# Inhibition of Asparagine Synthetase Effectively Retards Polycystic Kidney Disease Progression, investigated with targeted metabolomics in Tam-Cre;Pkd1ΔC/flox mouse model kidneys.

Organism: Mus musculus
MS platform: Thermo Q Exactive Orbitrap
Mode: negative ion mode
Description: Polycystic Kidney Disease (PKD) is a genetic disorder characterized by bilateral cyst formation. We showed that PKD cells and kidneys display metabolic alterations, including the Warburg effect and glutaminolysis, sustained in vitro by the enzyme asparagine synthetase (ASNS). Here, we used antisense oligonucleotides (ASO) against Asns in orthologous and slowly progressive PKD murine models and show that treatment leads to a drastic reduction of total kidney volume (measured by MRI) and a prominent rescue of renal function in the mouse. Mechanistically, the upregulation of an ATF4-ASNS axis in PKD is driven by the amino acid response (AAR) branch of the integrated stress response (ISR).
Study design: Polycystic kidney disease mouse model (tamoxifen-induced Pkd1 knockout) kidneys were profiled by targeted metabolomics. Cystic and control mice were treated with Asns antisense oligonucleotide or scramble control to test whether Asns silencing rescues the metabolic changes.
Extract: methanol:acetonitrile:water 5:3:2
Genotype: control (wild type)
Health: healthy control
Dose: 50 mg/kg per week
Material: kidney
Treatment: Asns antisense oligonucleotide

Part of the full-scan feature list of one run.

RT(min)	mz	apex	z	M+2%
0.61	250.973	2.4e5	-	-
0.61	572.080	2.2e5	-	-
0.61	119.035	2.0e5	-	-
0.61	154.928	2.0e5	-	-
0.61	159.030	2.0e5	-	-
0.61	162.041	1.8e5	-	-
0.61	163.061	1.8e5	-	-
0.61	427.089	1.8e5	-	-
0.61	189.004	1.5e5	-	-
0.61	242.034	1.4e5	-	-
0.61	214.036	1.3e5	-	-
0.61	371.083	1.2e5	-	-
0.61	207.015	1.2e5	-	-
0.61	103.015	1.2e5	-	-
0.61	147.043	1.1e5	-	-
0.61	384.037	1.1e5	-	-
0.61	480.077	6.3e4	-	-
0.61	138.890	6.3e4	-	-
0.61	211.001	6.2e5	-	-
0.61	129.019	5.7e5	-	-
0.61	88.040	5.6e5	-	-
0.61	162.842	5.6e5	-	-
0.61	241.059	5.5e5	-	-
0.61	165.837	5.3e5	-	-
0.61	149.046	5.2e5	-	-
0.61	131.046	5.2e5	-	-
0.61	163.840	5.1e5	-	-
0.61	71.014	4.9e5	-	-
0.61	186.046	4.3e5	-	-
0.61	99.009	3.9e5	-	-
0.61	113.024	3.0e5	-	-
0.61	80.975	2.5e5	-	-
0.61	159.066	2.4e5	-	-
0.61	85.030	2.4e5	-	-
0.61	212.999	2.3e5	-	-
0.61	478.090	2.2e5	-	-
0.61	294.029	2.2e5	-	-
0.61	92.928	2.1e5	-	-
0.61	167.834	2.0e5	-	-
0.61	231.992	2.0e5	-	-
0.61	72.993	2.0e5	-	-
0.61	131.035	1.9e5	-	-
0.61	190.018	1.8e5	-	-
0.61	82.972	1.6e5	-	-
0.61	125.001	1.5e5	-	-
0.61	178.844	1.5e5	-	-
0.61	94.925	1.4e5	-	-
0.61	502.030	1.3e5	-	-
0.61	288.084	1.2e5	-	-
0.61	260.089	1.2e5	-	-
0.61	267.072	1.2e5	-	-
0.61	102.020	1.1e5	-	-
0.61	76.519	9.6e4	-	-
0.61	226.012	9.0e4	-	-
0.61	187.072	4.6e5	-	-
0.61	249.055	4.5e5	-	-
0.61	153.869	4.3e5	-	-
0.61	530.106	4.3e5	-	-
0.61	173.057	3.2e5	-	-
0.61	258.992	3.2e5	-	-
0.61	329.112	2.8e5	-	-
0.61	273.042	2.6e5	-	-
0.61	282.065	2.5e5	-	-
0.61	203.067	2.5e5	-	-
0.61	348.037	2.2e5	-	-
0.61	287.052	2.1e5	-	-
0.61	593.144	1.7e5	-	-
0.61	301.023	1.6e5	-	-
0.61	126.020	1.5e5	-	-
0.61	180.842	1.4e5	-	-
0.61	201.071	1.4e5	-	-
0.61	351.057	1.3e5	-	-
0.61	185.057	1.1e5	-	-
0.61	270.946	1.1e5	-	-
0.61	219.978	1.1e5	-	-
0.62	126.965	6.2e5	-	-
0.62	322.072	5.9e5	-	-
0.62	345.087	5.7e5	-	-
0.62	587.119	5.2e5	-	-
0.62	796.227	5.1e5	1	-
0.62	432.075	4.4e5	-	-
0.62	288.066	4.2e5	-	-
0.62	137.892	4.1e5	-	-
0.62	76.519	3.9e5	-	-
0.62	175.988	3.6e5	-	-
0.62	281.031	3.2e5	-	-
0.62	160.062	2.9e5	-	-
0.62	112.040	2.7e5	-	-
0.62	363.098	2.6e5	-	-
0.62	144.030	2.1e5	-	-
0.62	711.138	2.0e5	-	-
0.62	316.012	2.0e5	-	-
0.62	302.055	1.9e5	-	-
0.62	116.035	1.8e5	-	-
0.62	460.080	1.6e5	-	-
0.62	177.986	1.6e5	-	-
0.62	221.067	1.6e5	-	-
0.62	426.036	1.3e5	-	-
0.62	143.046	1.3e5	-	-
0.62	468.129	1.2e5	-	-
0.62	362.994	1.2e5	-	-
0.62	247.049	1.2e5	-	-
0.62	158.046	1.0e5	-	-
0.62	203.086	9.0e4	-	-
0.62	261.985	7.5e4	-	-
0.62	335.079	5.5e5	-	-
0.62	630.162	4.8e5	-	-
0.62	328.059	4.4e5	-	-
0.62	288.120	3.8e5	-	-
0.62	296.038	2.8e5	-	-
0.62	320.056	2.4e5	-	-
0.62	406.002	2.1e5	-	-
0.62	217.083	2.0e5	-	-
0.62	354.061	2.0e5	-	-
0.62	421.055	1.6e5	-	-
0.62	364.082	1.5e5	-	-
0.62	401.102	1.5e5	-	-
0.62	254.078	1.3e5	-	-
0.62	469.078	9.0e4	-	-
0.63	155.866	2.6e5	-	-
0.63	113.036	2.3e5	-	-
0.63	646.696	2.3e5	-	-
0.63	126.905	2.2e5	-	-
0.63	110.976	1.3e5	-	-
0.63	474.105	1.1e5	-	-
0.63	122.985	1.1e5	-	-
0.63	66.010	9.5e4	-	-
0.63	244.094	2.7e5	-	-
0.63	427.183	1.5e5	-	-
0.63	133.992	1.0e5	-	-
0.63	628.707	9.1e4	-	-
0.64	521.132	4.0e5	-	-
0.64	203.104	2.4e5	-	-
0.64	217.003	2.3e5	-	-
0.64	196.028	1.6e5	-	-
0.64	259.105	1.4e5	-	-
0.64	245.114	8.7e4	-	-
0.64	563.180	3.6e5	-	-
0.64	277.033	3.1e5	-	-
0.64	432.087	2.0e5	-	-
0.64	320.075	2.0e5	-	-
0.64	688.194	1.8e5	-	-
0.64	274.141	9.3e4	-	-
0.64	202.987	9.1e4	-	-
0.64	216.099	8.8e4	-	-
0.64	205.083	6.9e4	-	-
0.64	174.955	6.1e4	-	-
0.65	561.112	5.0e5	-	-
0.65	115.051	4.2e5	-	-
0.65	596.166	3.7e5	-	-
0.65	686.263	3.3e5	1	-
0.65	721.181	3.0e5	-	-
0.65	549.176	2.7e5	-	-
0.65	131.046	2.7e5	-	-
0.65	278.981	2.5e5	-	-
0.65	221.984	2.3e5	-	-
0.65	307.115	2.2e5	-	-
0.65	444.033	2.1e5	-	-
0.65	99.020	1.9e5	-	-
0.65	479.087	1.9e5	-	-
0.65	269.088	1.9e5	-	-
0.65	394.112	1.8e5	-	-
0.65	69.009	1.6e5	-	-
0.65	222.062	1.4e5	-	-
0.65	213.017	1.3e5	-	-
0.65	175.072	1.0e5	-	-
0.65	265.026	9.6e4	-	-
0.65	499.183	7.9e4	-	-
0.65	529.121	7.3e4	-	-
0.65	334.125	5.6e4	-	-
0.65	402.165	6.1e5	1	-
0.65	268.104	5.8e5	-	-
0.65	853.188	5.5e5	-	-
0.65	860.262	4.9e5	-	-
0.65	347.053	4.7e5	-	-
0.65	79.957	4.6e5	-	-
0.65	499.051	3.5e5	-	-
0.65	361.138	2.8e5	-	-
0.65	596.085	2.4e5	-	-
0.65	445.981	2.4e5	-	-
0.65	325.125	2.2e5	-	-
0.65	159.030	2.1e5	-	-
0.65	445.107	2.0e5	-	-
0.65	318.096	1.9e5	-	-
0.65	284.099	1.7e5	-	-
0.65	78.958	1.7e5	-	-
0.65	588.230	1.5e5	-	-
0.65	288.076	1.4e5	-	-
0.65	106.041	1.4e5	-	-
0.65	121.992	1.3e5	-	-
0.65	242.997	1.1e5	-	-
0.65	95.025	1.0e5	-	-
0.65	175.061	1.0e5	-	-
0.65	237.062	9.5e4	-	-
0.65	374.031	9.4e4	-	-
0.65	223.933	6.6e4	-	-
0.65	159.078	5.2e4	-	-
0.66	888.242	5.7e5	-	-
0.66	365.115	5.7e5	-	-
0.66	756.154	4.4e5	-	-
